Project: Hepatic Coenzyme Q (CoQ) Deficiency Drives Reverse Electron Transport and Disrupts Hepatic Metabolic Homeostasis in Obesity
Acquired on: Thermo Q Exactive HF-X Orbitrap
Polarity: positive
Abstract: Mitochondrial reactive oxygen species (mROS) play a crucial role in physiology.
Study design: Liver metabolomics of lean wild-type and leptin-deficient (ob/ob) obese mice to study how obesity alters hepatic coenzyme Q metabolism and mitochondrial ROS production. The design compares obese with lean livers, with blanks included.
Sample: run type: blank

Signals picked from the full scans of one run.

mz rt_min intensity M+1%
210.110 12.11 8.1e3 -
316.905 12.13 1.1e4 -
418.848 12.13 1.0e4 -
166.134 12.15 1.2e4 -
195.173 12.17 1.8e4 -
139.988 12.17 1.3e4 -
140.032 12.17 1.1e4 -
172.147 12.17 1.1e4 -
432.900 12.17 8.7e3 -
153.139 12.17 8.7e3 -
203.035 12.17 8.7e3 -
133.076 12.20 1.4e4 -
380.875 12.20 1.3e4 -
243.183 12.20 1.2e4 -
359.372 12.20 1.1e4 -
242.175 12.20 9.3e3 -
275.095 12.20 9.2e3 -
219.186 12.23 1.6e4 -
344.114 12.23 1.2e4 -
121.085 12.23 1.2e4 -
297.202 12.23 1.0e4 -
117.092 12.23 8.8e3 -
238.192 12.23 8.5e3 -
425.288 12.25 1.6e4 -
228.196 12.25 1.3e4 -
284.868 12.25 1.1e4 -
239.082 12.27 1.5e4 -
180.063 12.27 1.5e4 -
325.144 12.27 1.1e4 -
97.065 12.27 1.0e4 -
384.977 12.27 9.9e3 -
111.056 12.30 1.4e4 -
207.150 12.32 1.1e4 -
222.080 12.32 9.9e3 -
219.109 12.34 1.5e4 -
223.116 12.34 1.2e4 -
125.071 12.34 1.2e4 -
199.170 12.34 1.1e4 -
143.082 12.34 1.0e4 -
101.060 12.34 1.0e4 -
256.926 12.34 8.9e3 -
375.099 12.36 1.6e4 -
477.311 12.36 1.1e4 -
187.945 12.36 9.6e3 -
197.130 12.39 2.2e4 -
346.233 12.39 1.8e4 -
218.896 12.39 1.6e4 -
234.197 12.39 1.5e4 -
222.149 12.39 1.2e4 -
200.201 12.39 1.0e4 -
211.192 12.41 2.0e4 -
302.104 12.41 1.4e4 -
336.153 12.41 1.3e4 -
350.187 12.41 9.9e3 -
130.106 12.41 9.3e3 -
316.083 12.43 1.2e4 -
240.181 12.46 1.8e4 -
195.174 12.46 1.8e4 -
266.106 12.46 1.2e4 -
395.196 12.46 1.1e4 -
247.004 12.46 9.4e3 -
303.087 12.48 1.8e4 -
520.333 12.48 1.7e4 -
321.131 12.48 1.5e4 -
182.082 12.48 1.2e4 -
76.076 12.48 1.1e4 -
293.209 12.48 1.1e4 -
158.097 12.48 1.1e4 -
210.111 12.48 9.8e3 -
258.180 12.48 9.0e3 -
164.007 12.50 3.4e4 -
118.123 12.50 1.5e4 -
236.128 12.50 1.4e4 -
209.102 12.50 1.4e4 -
153.074 12.50 1.3e4 -
457.162 12.50 1.3e4 -
120.983 12.50 1.2e4 -
418.848 12.50 1.2e4 -
219.186 12.50 9.3e3 -
252.929 12.50 9.3e3 -
147.992 12.53 1.4e4 -
131.118 12.53 1.3e4 -
352.876 12.53 1.1e4 -
346.132 12.53 8.9e3 -
195.073 12.55 2.0e4 -
450.844 12.55 1.5e4 -
114.070 12.55 1.4e4 -
148.096 12.55 1.0e4 -
115.955 12.58 2.7e4 -
176.983 12.58 1.6e4 -
181.982 12.58 1.6e4 -
113.071 12.58 1.2e4 -
189.998 12.58 1.2e4 -
394.301 12.58 1.1e4 -
358.201 12.58 8.2e3 -
213.153 12.60 1.9e4 -
186.996 12.60 1.4e4 -
231.084 12.60 1.2e4 -
219.037 12.60 1.1e4 -
426.988 12.60 1.1e4 -
140.999 12.62 1.7e4 -
444.932 12.64 1.6e4 -
368.841 12.64 1.6e4 -
204.016 12.64 1.5e4 -
182.026 12.64 1.2e4 -
434.813 12.64 1.2e4 -
468.894 12.64 1.2e4 -
214.954 12.67 1.9e4 -
181.974 12.67 1.6e4 -
256.965 12.67 1.4e4 -
281.921 12.67 1.3e4 -
186.186 12.67 1.2e4 -
125.026 12.67 9.5e3 -
296.957 12.69 3.3e4 -
338.968 12.69 2.6e4 -
255.981 12.69 1.9e4 -
115.123 12.69 1.6e4 -
410.852 12.69 1.6e4 -
130.098 12.69 1.3e4 -
229.236 12.69 1.2e4 -
252.207 12.69 1.1e4 -
171.960 12.72 3.1e4 -
344.985 12.72 3.1e4 -
297.991 12.72 1.7e4 -
200.201 12.72 1.1e4 -
193.155 12.72 9.8e3 -
195.018 12.74 2.3e4 -
99.979 12.74 1.7e4 -
298.937 12.74 1.4e4 -
114.114 12.74 1.4e4 -
146.948 12.74 1.1e4 -
144.950 12.76 2.6e4 -
170.118 12.76 1.6e4 -
157.029 12.76 1.5e4 -
145.097 12.76 1.3e4 -
166.134 12.76 9.2e3 -
172.944 12.79 2.8e4 -
378.961 12.79 2.4e4 -
263.985 12.79 1.6e4 -
133.076 12.79 1.6e4 -
143.082 12.79 1.2e4 -
274.932 12.79 1.1e4 -
362.929 12.81 3.5e4 -
72.082 12.81 1.9e4 -
420.971 12.81 1.8e4 -
266.106 12.81 1.5e4 -
440.830 12.81 1.3e4 -
166.055 12.81 1.2e4 -
222.055 12.81 1.1e4 -
97.065 12.84 1.8e4 -
182.118 12.84 1.5e4 -
384.977 12.84 1.2e4 -
121.029 12.84 1.0e4 -
145.014 12.87 3.1e4 -
147.978 12.87 2.8e4 -
147.013 12.87 1.4e4 -
150.113 12.87 1.3e4 -
252.144 12.87 1.2e4 -
146.081 12.87 1.2e4 -
222.080 12.87 1.1e4 -
98.061 12.87 1.1e4 -
206.166 12.87 9.0e3 -
105.034 12.87 8.7e3 -
145.015 12.89 2.6e4 -
168.063 12.89 2.1e4 -
87.092 12.89 1.6e4 -
114.114 12.89 1.4e4 -
141.066 12.89 1.3e4 -
234.197 12.89 1.2e4 -
209.102 12.89 1.1e4 -
394.301 12.89 1.0e4 -
298.111 12.89 9.2e3 -
199.170 12.91 1.7e4 -
190.108 12.91 1.6e4 -
310.132 12.91 1.5e4 -
154.086 12.91 1.1e4 -
191.074 12.91 1.1e4 -
183.150 12.93 1.3e4 -
164.921 12.96 4.1e4 -
142.939 12.96 2.1e4 -
255.182 12.96 1.1e4 -
364.143 12.96 1.0e4 -
85.052 12.96 9.8e3 -
186.996 12.98 8.9e3 -
152.127 13.01 1.2e4 -
183.063 13.01 1.0e4 -
142.086 13.01 1.0e4 -
167.107 13.04 1.1e4 -
142.948 13.04 1.1e4 -
264.038 13.04 1.0e4 -
242.973 13.06 2.1e4 -
245.045 13.06 1.2e4 -
114.070 13.08 1.4e4 -
116.096 13.08 1.0e4 -
186.058 13.08 8.5e3 -
126.092 13.11 1.3e4 -
90.056 13.11 1.2e4 -
230.054 13.11 8.9e3 -
431.165 13.13 1.0e4 -
108.081 13.13 8.8e3 -
234.197 13.15 9.4e3 -
236.129 13.15 8.9e3 -
101.060 13.17 1.1e4 -
180.063 13.17 9.9e3 -
156.981 13.20 3.8e4 -
278.904 13.20 1.6e4 -
402.883 13.23 1.2e4 -
148.096 13.23 1.1e4 -
302.197 13.23 8.8e3 -
95.061 13.25 1.4e4 -
286.072 13.27 1.1e4 -
215.126 13.27 8.7e3 -
131.118 13.30 1.2e4 -
351.100 13.30 1.2e4 -
345.003 13.30 1.2e4 -
520.333 13.30 1.1e4 -
123.092 13.32 3.5e4 -
182.082 13.32 2.0e4 -
414.270 13.32 1.7e4 -
222.074 13.32 1.6e4 -
70.066 13.32 1.5e4 -
363.164 13.32 1.1e4 -
143.082 13.32 1.1e4 -
129.957 13.32 9.8e3 -
195.100 13.34 1.7e4 -
252.940 13.34 1.7e4 -
72.045 13.34 1.3e4 -
183.063 13.34 1.2e4 -
170.081 13.34 1.2e4 -
222.080 13.34 1.1e4 -
317.979 13.34 1.1e4 -
121.085 13.34 9.5e3 -
105.034 13.34 9.3e3 -
300.885 13.37 1.3e4 -
293.103 13.37 1.1e4 -
257.073 13.37 1.0e4 -
196.181 13.37 9.2e3 -
251.047 13.37 8.7e3 -
145.014 13.39 2.4e4 -
223.097 13.39 2.3e4 -
324.148 13.39 1.5e4 -
275.095 13.39 1.3e4 -
245.045 13.39 1.1e4 -
316.921 13.39 9.9e3 -
223.116 13.41 1.3e4 -
229.236 13.41 1.3e4 -
147.013 13.41 1.1e4 -
257.100 13.44 3.3e4 -
277.201 13.44 1.5e4 -
394.301 13.44 1.4e4 -
250.178 13.44 1.4e4 -
316.083 13.44 1.3e4 -
378.961 13.44 1.1e4 -
102.034 13.44 1.1e4 -
117.091 13.44 8.6e3 -
382.301 13.46 1.6e4 -
226.180 13.46 1.6e4 -
188.092 13.46 1.5e4 -
113.072 13.46 1.3e4 -
183.150 13.46 1.2e4 -
150.113 13.46 1.1e4 -
302.103 13.48 1.4e4 -
236.129 13.48 1.4e4 -
196.145 13.48 1.3e4 -
219.186 13.48 1.3e4 -
388.342 13.48 1.2e4 -
158.097 13.48 9.2e3 -
235.100 13.51 2.3e4 -
240.919 13.51 1.3e4 -
207.150 13.51 1.2e4 -
121.029 13.51 1.2e4 -
144.951 13.53 2.0e4 -
132.102 13.53 1.5e4 -
195.018 13.53 1.2e4 -
189.998 13.53 1.2e4 -
317.115 13.53 1.1e4 -
225.197 13.53 9.1e3 -
251.047 13.53 8.8e3 -
214.896 13.56 1.9e4 -
431.165 13.56 1.3e4 -
181.974 13.56 1.1e4 -
368.841 13.58 9.8e3 -
102.056 13.58 9.3e3 -
403.151 13.60 1.2e4 -
85.052 13.60 9.7e3 -
172.147 13.60 9.6e3 -
224.129 13.63 1.2e4 -
315.087 13.67 2.5e4 -
346.132 13.67 9.9e3 -
227.176 13.70 1.7e4 -
336.153 13.70 1.3e4 -
172.134 13.70 1.2e4 -
300.886 13.70 1.2e4 -
233.202 13.70 1.1e4 -
110.072 13.70 1.0e4 -
282.052 13.72 1.4e4 -
343.004 13.72 1.4e4 -
121.085 13.72 1.2e4 -
186.186 13.72 1.2e4 -
193.123 13.72 1.0e4 -
332.953 13.72 1.0e4 -
110.061 13.72 9.9e3 -
292.127 13.75 2.0e4 -
316.905 13.75 1.8e4 -
264.038 13.75 1.2e4 -
142.087 13.75 1.2e4 -
154.087 13.75 1.2e4 -
172.989 13.75 1.1e4 -
143.082 13.75 9.5e3 -
198.971 13.77 2.4e4 -
274.894 13.77 1.6e4 -
145.098 13.77 1.3e4 -
431.166 13.79 1.3e4 -
176.984 13.79 1.0e4 -
200.201 13.79 9.9e3 -
148.096 13.81 1.3e4 -
156.102 13.81 1.0e4 -
133.080 13.83 1.7e4 -
304.937 13.83 9.5e3 -
215.950 13.83 9.4e3 -
104.960 13.86 3.3e4 -
109.102 13.86 1.4e4 -
341.016 13.86 1.4e4 -
222.080 13.86 1.4e4 -
219.186 13.86 1.4e4 -
264.955 13.86 1.3e4 -
183.102 13.86 1.2e4 -
245.046 13.86 1.1e4 -
75.056 13.86 1.1e4 -
124.076 13.86 1.0e4 -
186.058 13.86 1.0e4 -
151.087 13.86 9.9e3 -
105.034 13.86 9.8e3 -
410.852 13.88 1.7e4 -
185.081 13.88 1.3e4 -
297.992 13.88 1.3e4 -
170.154 13.88 1.1e4 -
220.895 13.90 2.5e4 -
147.113 13.90 1.5e4 -
193.132 13.90 1.4e4 -
218.896 13.90 1.3e4 -
150.113 13.90 1.0e4 -
146.165 13.90 1.0e4 -
250.178 13.93 1.3e4 -
131.118 13.93 1.1e4 -
244.191 13.93 1.1e4 -
167.107 13.95 1.2e4 -
353.267 13.95 1.2e4 -
190.958 13.95 1.1e4 -
222.074 13.97 1.2e4 -
277.201 13.97 1.1e4 -
96.045 13.97 1.1e4 -
227.036 14.00 2.1e4 -
133.076 14.00 1.8e4 -
112.088 14.00 1.3e4 -
278.938 14.02 1.7e4 -
520.334 14.02 1.5e4 -
401.174 14.02 1.5e4 -
72.045 14.02 1.4e4 -
351.100 14.02 1.2e4 -
101.060 14.02 1.2e4 -
141.066 14.02 1.2e4 -
154.134 14.04 1.2e4 -
223.116 14.04 1.2e4 -
224.129 14.04 1.2e4 -
121.029 14.04 9.9e3 -
345.003 14.07 1.2e4 -
196.181 14.07 1.0e4 -
124.076 14.07 9.5e3 -
332.114 14.09 1.2e4 -
444.932 14.09 1.0e4 -
101.985 14.11 1.0e4 -
168.150 14.13 1.4e4 -
114.069 14.13 1.2e4 -
116.097 14.13 1.1e4 -
236.911 14.13 1.0e4 -
209.115 14.13 1.0e4 -
90.056 14.13 9.3e3 -
122.970 14.15 1.6e4 -
257.073 14.15 1.2e4 -
156.102 14.15 1.1e4 -
183.033 14.15 7.8e3 -
255.157 14.18 2.6e4 -
223.097 14.18 2.1e4 -
95.061 14.18 1.2e4 -
188.958 14.18 1.2e4 -
425.215 14.18 1.1e4 -
154.087 14.20 1.4e4 -
200.201 14.23 1.1e4 -
168.102 14.23 9.1e3 -
346.132 14.23 8.9e3 -
241.156 14.25 1.8e4 -
326.844 14.25 1.6e4 -
102.034 14.25 1.4e4 -
388.343 14.25 1.4e4 -
125.026 14.25 1.3e4 -
113.072 14.25 1.2e4 -
120.983 14.25 1.2e4 -
75.056 14.25 1.2e4 -
211.192 14.25 1.0e4 -
